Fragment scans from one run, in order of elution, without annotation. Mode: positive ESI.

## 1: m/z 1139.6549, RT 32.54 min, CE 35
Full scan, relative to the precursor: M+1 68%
1081.553 100
1121.601 39

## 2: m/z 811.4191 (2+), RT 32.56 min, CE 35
666.208 11
680.277 46
681.002 9
723.067 12
736.961 100
788.339 13
788.941 8
793.718 10
1164.544 8
1165.560 17

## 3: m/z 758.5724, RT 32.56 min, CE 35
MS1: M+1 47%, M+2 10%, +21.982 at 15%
298.963 30
412.175 26
478.475 73
496.365 76
502.377 91
545.878 27
608.521 32
617.564 36
740.296 100
741.102 37

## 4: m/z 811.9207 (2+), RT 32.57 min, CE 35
680.146 25
680.953 49
723.566 16
736.597 36
737.355 100
738.136 29
789.040 33
794.245 17
1165.526 14
1166.490 17

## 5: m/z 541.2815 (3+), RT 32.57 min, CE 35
491.348 11
509.715 7
525.653 5
680.013 4
736.508 100

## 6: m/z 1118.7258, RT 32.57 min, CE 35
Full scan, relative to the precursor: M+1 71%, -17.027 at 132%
653.550 23
779.411 13
794.422 56
816.217 17
819.816 26
827.173 36
938.324 13
956.363 100
979.334 12
989.479 51

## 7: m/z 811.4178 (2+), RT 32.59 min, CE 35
666.185 11
680.385 60
722.762 10
736.350 13
736.968 100
788.309 13
789.087 8
793.674 11
1165.528 19
1222.585 8

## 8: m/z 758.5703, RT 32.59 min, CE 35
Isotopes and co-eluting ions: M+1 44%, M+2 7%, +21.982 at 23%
415.316 12
448.312 31
478.478 98
496.416 45
502.501 100
549.450 18
564.727 55
658.435 33
666.005 26
740.477 47

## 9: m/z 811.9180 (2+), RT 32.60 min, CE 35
666.874 7
680.181 23
680.917 39
723.516 13
736.701 34
737.441 100
789.034 24
794.128 13
1165.511 12
1166.519 15

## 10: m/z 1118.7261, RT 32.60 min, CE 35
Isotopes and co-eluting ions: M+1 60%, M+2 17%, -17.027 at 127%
584.624 55
780.517 47
794.343 100
795.454 49
799.571 44
827.597 76
918.523 62
939.172 47
956.279 83
963.579 43

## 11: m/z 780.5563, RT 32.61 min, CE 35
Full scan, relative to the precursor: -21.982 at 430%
548.780 28
597.568 42
662.740 25
697.444 69
698.412 33
711.258 41
721.456 86
730.171 22
756.132 23
762.348 100

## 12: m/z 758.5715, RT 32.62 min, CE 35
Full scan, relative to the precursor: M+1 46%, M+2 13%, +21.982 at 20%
281.304 34
478.475 46
487.386 16
496.219 77
502.545 100
596.381 30
617.590 19
677.141 17
714.676 15
736.395 15

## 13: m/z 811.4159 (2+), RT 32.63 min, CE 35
666.220 11
680.268 39
681.000 12
722.879 11
736.920 100
788.331 16
793.642 11
1164.527 7
1165.540 14
1222.532 6

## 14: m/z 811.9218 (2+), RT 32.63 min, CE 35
667.026 13
680.596 69
681.465 13
723.465 15
736.615 34
737.374 100
738.112 22
788.808 24
794.135 15
1166.509 17

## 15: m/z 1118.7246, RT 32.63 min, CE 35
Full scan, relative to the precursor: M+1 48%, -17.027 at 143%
426.226 13
716.491 15
794.025 17
827.347 24
844.919 13
956.292 100
1012.586 9
1058.219 21
1075.465 16
1082.427 19

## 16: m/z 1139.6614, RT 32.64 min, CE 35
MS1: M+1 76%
1081.544 100
1121.601 42

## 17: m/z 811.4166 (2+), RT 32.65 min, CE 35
666.184 13
680.235 51
680.951 18
722.746 12
736.741 100
737.493 35
788.360 18
794.097 10
1066.448 10
1165.501 20

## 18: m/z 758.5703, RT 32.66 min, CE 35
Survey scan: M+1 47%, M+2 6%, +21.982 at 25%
430.343 22
478.210 29
496.289 100
502.378 86
520.767 35
575.238 15
596.604 14
651.930 39
730.375 31
740.185 28

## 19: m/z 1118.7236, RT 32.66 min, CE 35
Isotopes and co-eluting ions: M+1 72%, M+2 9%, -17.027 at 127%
673.219 25
705.392 23
779.802 10
794.457 100
827.217 28
902.643 16
956.128 55
1037.373 30
1082.372 14
1100.541 25

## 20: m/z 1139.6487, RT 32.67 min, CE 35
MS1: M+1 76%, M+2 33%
1010.582 4
1081.527 100
1121.556 41

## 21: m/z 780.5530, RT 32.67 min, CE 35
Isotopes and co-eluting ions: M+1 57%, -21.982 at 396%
452.442 19
502.320 18
518.178 20
520.376 19
697.360 66
705.313 21
710.776 30
721.286 100
729.742 20
762.370 62

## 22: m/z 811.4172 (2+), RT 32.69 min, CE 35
666.253 8
680.244 43
681.022 14
722.797 12
736.874 100
788.529 21
793.691 9
1164.559 6
1165.517 16
1222.502 8

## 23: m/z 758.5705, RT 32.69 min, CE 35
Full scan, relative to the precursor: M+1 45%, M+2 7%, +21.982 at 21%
281.072 24
307.318 11
478.436 57
496.312 64
502.331 100
519.566 11
573.325 23
596.255 13
617.574 30
740.379 56

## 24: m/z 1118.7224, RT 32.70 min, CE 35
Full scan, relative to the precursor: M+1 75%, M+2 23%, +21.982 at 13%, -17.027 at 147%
794.074 41
794.768 36
846.472 9
863.424 8
902.145 9
955.697 39
956.346 100
989.078 18
998.250 8
1082.453 8

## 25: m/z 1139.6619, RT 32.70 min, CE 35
1010.614 5
1081.528 100
1121.591 41

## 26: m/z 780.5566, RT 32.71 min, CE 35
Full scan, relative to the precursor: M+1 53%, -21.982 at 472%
502.422 55
553.352 46
597.552 58
663.741 45
711.257 85
721.318 52
728.480 42
731.004 48
736.390 43
762.481 100

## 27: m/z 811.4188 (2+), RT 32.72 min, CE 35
666.220 13
680.270 47
680.918 16
722.935 17
736.758 100
737.510 36
788.354 17
789.077 10
794.067 9
1165.514 19

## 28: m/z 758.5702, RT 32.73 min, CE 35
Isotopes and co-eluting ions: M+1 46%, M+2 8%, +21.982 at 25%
406.374 30
478.287 70
496.328 100
502.319 85
520.137 21
596.281 82
617.321 31
677.472 36
722.425 30
740.383 33

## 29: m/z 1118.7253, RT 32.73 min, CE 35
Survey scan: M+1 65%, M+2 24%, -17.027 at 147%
705.430 13
793.573 14
794.412 100
804.419 8
818.106 11
902.229 13
920.498 12
956.392 76
989.181 14
1082.483 15

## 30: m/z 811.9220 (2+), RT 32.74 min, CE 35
666.935 12
680.583 55
723.486 9
736.658 32
737.358 100
738.018 19
788.957 27
794.151 13
1165.549 10
1166.509 14

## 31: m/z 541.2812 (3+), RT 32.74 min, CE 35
491.383 15
497.896 5
509.698 9
525.839 7
736.537 100

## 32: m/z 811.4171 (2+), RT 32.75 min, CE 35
666.434 12
680.408 50
722.973 11
736.908 100
737.995 6
788.277 12
793.757 7
1164.649 8
1165.558 13
1222.560 7

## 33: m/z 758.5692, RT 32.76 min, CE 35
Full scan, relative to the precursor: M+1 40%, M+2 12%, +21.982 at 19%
478.244 34
496.331 100
498.519 10
502.499 65
594.504 9
595.621 9
629.797 16
631.101 14
655.894 15
740.427 18

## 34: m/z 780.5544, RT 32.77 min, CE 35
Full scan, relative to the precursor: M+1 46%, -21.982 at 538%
518.392 28
595.103 29
597.451 56
697.555 49
711.750 41
721.280 100
736.436 43
744.476 30
747.993 29
762.313 32

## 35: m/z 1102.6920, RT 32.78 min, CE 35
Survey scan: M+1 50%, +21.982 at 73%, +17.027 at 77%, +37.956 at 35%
485.270 21
486.370 22
608.305 12
647.336 25
648.424 31
665.188 67
666.256 100
971.354 14
1044.311 30
1084.550 57

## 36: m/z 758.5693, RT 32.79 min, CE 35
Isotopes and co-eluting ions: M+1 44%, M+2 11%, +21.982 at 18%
478.302 100
496.357 70
498.492 10
502.425 73
553.787 20
578.164 10
596.426 12
617.497 10
662.457 13
740.289 11

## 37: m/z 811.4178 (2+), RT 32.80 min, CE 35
666.215 14
680.352 56
722.971 14
736.795 100
737.448 33
788.420 20
793.748 11
1066.497 7
1165.503 18
1222.583 8

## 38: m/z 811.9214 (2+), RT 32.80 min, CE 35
666.656 12
680.172 22
680.960 46
723.415 9
736.678 30
737.452 100
788.837 20
794.399 7
1165.505 10
1166.514 17

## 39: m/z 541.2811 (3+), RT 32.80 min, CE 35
491.358 12
497.784 4
509.685 9
525.687 5
680.055 4
736.495 100

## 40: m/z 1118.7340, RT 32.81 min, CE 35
537.679 11
705.489 23
791.618 9
794.422 100
809.617 7
818.150 9
828.422 6
956.340 61
998.200 9
1012.756 12

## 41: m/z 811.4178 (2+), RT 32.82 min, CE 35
666.524 10
680.374 42
723.005 13
728.159 6
736.934 100
788.501 20
793.626 7
1066.450 5
1164.674 8
1165.544 12

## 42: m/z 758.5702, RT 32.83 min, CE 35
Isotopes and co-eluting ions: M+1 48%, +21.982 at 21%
375.088 15
478.101 29
478.757 14
496.285 43
502.363 100
520.497 19
617.685 18
627.712 24
739.487 46
740.497 35

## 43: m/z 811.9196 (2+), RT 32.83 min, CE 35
666.703 16
680.673 56
681.486 9
723.258 12
736.665 33
737.481 100
788.969 21
794.102 13
1165.621 12
1166.548 13

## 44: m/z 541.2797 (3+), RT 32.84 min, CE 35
491.304 10
509.658 9
525.400 5
680.040 5
736.501 100

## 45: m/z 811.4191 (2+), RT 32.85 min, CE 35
666.419 14
680.269 39
681.015 13
723.091 14
736.931 100
737.940 6
788.373 12
1066.496 7
1165.493 15
1222.478 7

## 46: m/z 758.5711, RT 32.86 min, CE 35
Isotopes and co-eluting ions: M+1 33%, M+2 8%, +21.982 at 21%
451.313 12
478.378 38
479.331 12
496.411 28
502.449 100
596.478 15
611.364 18
617.464 21
722.518 17
740.469 35

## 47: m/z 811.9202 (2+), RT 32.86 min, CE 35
666.859 9
680.140 19
680.954 50
723.410 11
736.756 35
737.478 100
788.950 20
794.322 10
1165.600 13
1166.543 20

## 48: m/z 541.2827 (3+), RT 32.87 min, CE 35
491.344 13
497.987 5
509.624 9
525.723 6
736.526 100

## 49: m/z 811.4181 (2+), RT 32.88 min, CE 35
666.213 10
680.260 42
680.972 14
722.929 15
736.930 100
788.258 15
793.577 10
1164.604 6
1165.514 13
1222.556 6

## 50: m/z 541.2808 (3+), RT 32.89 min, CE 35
491.342 13
509.666 9
525.653 5
680.084 4
736.545 100

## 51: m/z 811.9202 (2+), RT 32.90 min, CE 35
666.966 15
679.957 14
680.683 66
723.469 17
736.748 51
737.363 100
737.994 39
788.826 27
1165.533 16
1166.520 18

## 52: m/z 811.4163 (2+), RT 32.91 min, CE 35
666.204 15
680.206 47
681.050 21
722.802 10
736.758 100
737.499 34
788.559 28
794.105 8
1066.441 8
1165.558 20

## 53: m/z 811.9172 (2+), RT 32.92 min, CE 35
667.031 11
680.147 25
680.927 47
723.157 13
736.908 69
737.579 100
788.970 30
794.125 16
1165.577 9
1166.551 18

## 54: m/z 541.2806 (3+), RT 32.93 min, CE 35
491.351 13
497.868 4
509.695 12
525.784 7
736.493 100

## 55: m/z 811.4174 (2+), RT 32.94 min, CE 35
666.261 10
680.037 16
680.726 35
722.852 8
736.342 13
737.025 100
788.336 12
793.696 12
1164.595 8
1165.607 14

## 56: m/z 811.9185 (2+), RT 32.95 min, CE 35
666.645 16
680.203 29
680.996 60
723.456 15
736.670 44
737.339 100
737.963 30
789.034 25
1165.578 15
1166.533 23

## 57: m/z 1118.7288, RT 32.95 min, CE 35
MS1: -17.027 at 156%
430.510 44
438.187 22
543.326 22
751.593 70
794.499 100
890.719 30
902.481 83
955.449 32
956.502 79
1082.021 30

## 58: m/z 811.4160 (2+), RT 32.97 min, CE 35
666.144 11
680.243 43
681.066 14
722.801 14
736.755 100
737.452 30
788.546 23
1066.456 8
1164.569 11
1165.555 18

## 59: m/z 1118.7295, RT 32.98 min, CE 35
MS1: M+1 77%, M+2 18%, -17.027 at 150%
610.119 21
682.294 5
852.409 38
875.255 31
955.474 18
956.591 100
964.241 24
987.448 24

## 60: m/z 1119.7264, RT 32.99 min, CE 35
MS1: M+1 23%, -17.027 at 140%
706.398 12
777.336 6
795.368 69
921.324 6
957.250 100

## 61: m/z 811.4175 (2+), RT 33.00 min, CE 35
666.227 17
680.259 47
680.947 17
723.008 15
736.778 100
737.503 34
788.563 24
1164.500 10
1165.491 18
1222.630 9

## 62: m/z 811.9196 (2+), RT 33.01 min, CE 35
666.618 17
680.221 23
680.931 59
723.466 19
736.891 56
737.517 100
788.819 30
794.187 12
1165.516 21
1166.456 21

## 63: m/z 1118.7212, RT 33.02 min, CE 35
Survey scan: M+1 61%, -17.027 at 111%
706.399 11
777.371 5
795.281 83
903.380 6
921.397 12
957.242 100
1083.374 8

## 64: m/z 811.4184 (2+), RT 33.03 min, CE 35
666.203 14
680.235 51
680.995 15
722.748 15
736.784 100
737.478 31
788.369 16
1164.521 9
1165.481 14
1222.487 9

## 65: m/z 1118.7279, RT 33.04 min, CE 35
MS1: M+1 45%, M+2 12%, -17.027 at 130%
647.316 66
698.623 28
745.319 46
785.403 50
794.769 47
928.400 95
931.781 36
1074.574 30
1082.539 100
1100.430 88

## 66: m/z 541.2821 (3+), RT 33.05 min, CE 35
491.347 13
509.670 7
680.070 5
736.511 100

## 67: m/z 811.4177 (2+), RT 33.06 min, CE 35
666.553 11
680.262 52
680.997 20
722.954 22
736.741 100
737.494 37
788.408 22
794.107 10
1165.526 21
1222.530 10

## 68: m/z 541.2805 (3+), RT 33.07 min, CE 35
491.363 14
509.641 9
525.577 6
736.489 100

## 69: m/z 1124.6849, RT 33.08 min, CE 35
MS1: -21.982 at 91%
995.593 6
1065.639 46
1066.602 100
1105.733 13
1106.622 23

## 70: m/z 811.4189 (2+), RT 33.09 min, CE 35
666.283 12
679.970 17
680.573 50
723.009 17
736.796 100
737.486 37
788.490 20
793.737 10
1164.551 10
1165.519 18

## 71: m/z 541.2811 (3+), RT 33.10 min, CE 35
491.391 14
509.641 8
680.079 6
736.511 100

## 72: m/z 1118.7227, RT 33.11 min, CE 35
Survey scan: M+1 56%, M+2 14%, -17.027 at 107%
599.648 25
681.829 29
725.422 33
736.224 58
794.313 100
910.087 47
954.747 39
956.537 37
1061.990 69
1100.163 64

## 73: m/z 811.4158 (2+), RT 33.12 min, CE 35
666.328 17
680.380 63
722.965 13
736.463 22
737.076 100
788.288 18
793.693 8
1066.490 10
1164.491 10
1165.478 18

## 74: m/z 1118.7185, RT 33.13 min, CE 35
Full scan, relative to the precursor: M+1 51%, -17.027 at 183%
552.073 35
758.636 17
794.342 15
817.601 15
980.376 8
994.051 26
1100.338 100

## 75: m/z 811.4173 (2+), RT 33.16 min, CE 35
666.461 14
680.244 54
680.975 16
723.054 17
736.794 100
737.544 32
788.537 25
793.685 11
1066.549 9
1165.463 24

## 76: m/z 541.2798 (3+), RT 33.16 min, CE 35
491.403 12
509.700 8
525.574 6
680.071 5
736.573 100

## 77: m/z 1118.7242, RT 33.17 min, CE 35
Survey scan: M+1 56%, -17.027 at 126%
576.459 6
759.945 12
794.361 47
827.168 10
892.462 14
956.312 100
964.903 53
970.647 7

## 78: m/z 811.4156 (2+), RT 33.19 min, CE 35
666.241 10
679.799 8
680.466 40
722.955 11
736.961 100
788.488 17
793.596 7
1066.437 5
1165.453 16
1222.513 7

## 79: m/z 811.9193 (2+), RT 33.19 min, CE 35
666.702 15
680.202 29
680.966 53
723.544 17
736.643 41
737.344 100
738.052 33
788.801 30
1165.584 14
1166.541 16

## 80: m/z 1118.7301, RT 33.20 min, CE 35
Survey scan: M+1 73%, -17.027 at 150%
477.306 47
956.313 100
1007.360 11
1088.249 12
1091.292 10

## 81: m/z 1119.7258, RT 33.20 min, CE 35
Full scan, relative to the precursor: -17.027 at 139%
706.492 13
795.107 60
795.731 30
798.170 11
801.726 7
873.425 9
903.453 14
921.408 12
957.378 100
1066.361 18

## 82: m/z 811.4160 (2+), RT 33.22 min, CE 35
666.417 13
680.373 50
723.005 12
736.902 100
737.901 6
788.298 12
793.627 6
1066.472 7
1164.488 7
1165.482 15

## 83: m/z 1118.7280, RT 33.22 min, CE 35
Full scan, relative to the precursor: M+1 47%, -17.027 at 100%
486.465 40
488.814 50
664.963 41
794.486 21
827.378 56
956.483 100
1042.134 67
1082.378 73
1095.873 28
1100.549 62

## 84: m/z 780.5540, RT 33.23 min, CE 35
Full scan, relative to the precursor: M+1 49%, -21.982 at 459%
452.903 39
500.274 35
520.178 43
606.762 41
671.491 88
697.501 48
721.405 100
736.389 38
744.301 37
762.629 39

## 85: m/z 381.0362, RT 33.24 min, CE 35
311.929 31
312.946 100

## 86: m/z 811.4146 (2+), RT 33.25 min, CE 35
666.347 16
680.208 51
680.978 14
722.797 10
736.742 100
737.462 29
788.596 18
794.047 8
1164.548 10
1165.557 16

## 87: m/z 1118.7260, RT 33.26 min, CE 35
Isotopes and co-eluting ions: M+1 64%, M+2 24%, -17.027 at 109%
500.500 34
687.452 32
758.280 46
795.360 63
799.225 39
854.208 35
949.094 66
989.672 100
997.110 35
1018.400 36

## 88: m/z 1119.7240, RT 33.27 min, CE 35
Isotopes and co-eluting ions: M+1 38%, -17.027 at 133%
426.318 8
549.873 6
777.355 5
795.359 100
868.397 8
903.663 5
909.184 7
911.174 11
957.382 85
1065.251 5

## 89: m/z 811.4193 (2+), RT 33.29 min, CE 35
666.217 16
680.302 57
680.993 12
722.816 10
736.787 100
737.459 28
788.444 25
793.640 13
1164.621 10
1165.560 17

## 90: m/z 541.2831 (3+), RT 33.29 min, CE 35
491.383 15
509.650 9
525.710 5
736.483 100

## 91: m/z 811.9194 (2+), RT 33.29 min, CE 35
666.973 11
680.182 18
680.848 33
681.465 10
723.548 10
737.142 100
737.971 18
788.982 21
1165.563 8
1166.550 10

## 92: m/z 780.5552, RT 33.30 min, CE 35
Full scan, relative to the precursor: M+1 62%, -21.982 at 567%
377.290 29
502.431 60
532.607 30
595.099 39
597.490 45
697.336 100
721.547 73
728.502 38
736.505 51
762.441 77

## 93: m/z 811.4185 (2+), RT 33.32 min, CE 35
666.333 14
680.025 21
680.628 43
722.728 11
736.780 100
737.444 32
788.520 28
793.415 9
1164.619 9
1165.489 20

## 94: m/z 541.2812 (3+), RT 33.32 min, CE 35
491.312 13
509.658 9
525.647 5
680.086 5
736.513 100

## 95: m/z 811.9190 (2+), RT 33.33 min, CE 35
679.891 11
680.698 45
681.363 10
723.474 12
736.278 12
737.193 100
737.972 24
788.961 18
1165.584 9
1166.499 14

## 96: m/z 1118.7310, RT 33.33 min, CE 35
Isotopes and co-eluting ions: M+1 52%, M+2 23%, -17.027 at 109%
646.870 20
681.649 37
682.359 22
713.462 32
794.290 36
864.373 28
955.504 100
956.893 22
1064.362 19
1087.328 42

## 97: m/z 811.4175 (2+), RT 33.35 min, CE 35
666.216 13
679.862 8
680.583 40
723.023 16
736.945 100
788.518 20
793.711 6
1164.568 6
1165.524 18
1222.560 8

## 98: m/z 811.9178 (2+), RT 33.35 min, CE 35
666.712 12
680.213 19
680.943 44
723.217 15
736.768 45
737.496 100
788.751 17
794.154 10
1165.638 12
1166.518 13

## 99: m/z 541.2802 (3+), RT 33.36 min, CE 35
491.361 11
497.753 4
509.736 10
525.678 5
680.038 5
736.532 100
737.403 5

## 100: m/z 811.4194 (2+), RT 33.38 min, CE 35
666.226 11
680.269 39
681.010 14
722.849 10
728.066 7
736.942 100
788.509 17
793.665 9
1165.539 16
1222.527 8

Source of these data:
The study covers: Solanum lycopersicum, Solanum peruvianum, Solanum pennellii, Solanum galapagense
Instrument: LTQ-FT (Thermo Fisher Scientific)
Sample: cultivar: LA1589; organism: Solanum pimpinellifolium; tissue: fruit
Title: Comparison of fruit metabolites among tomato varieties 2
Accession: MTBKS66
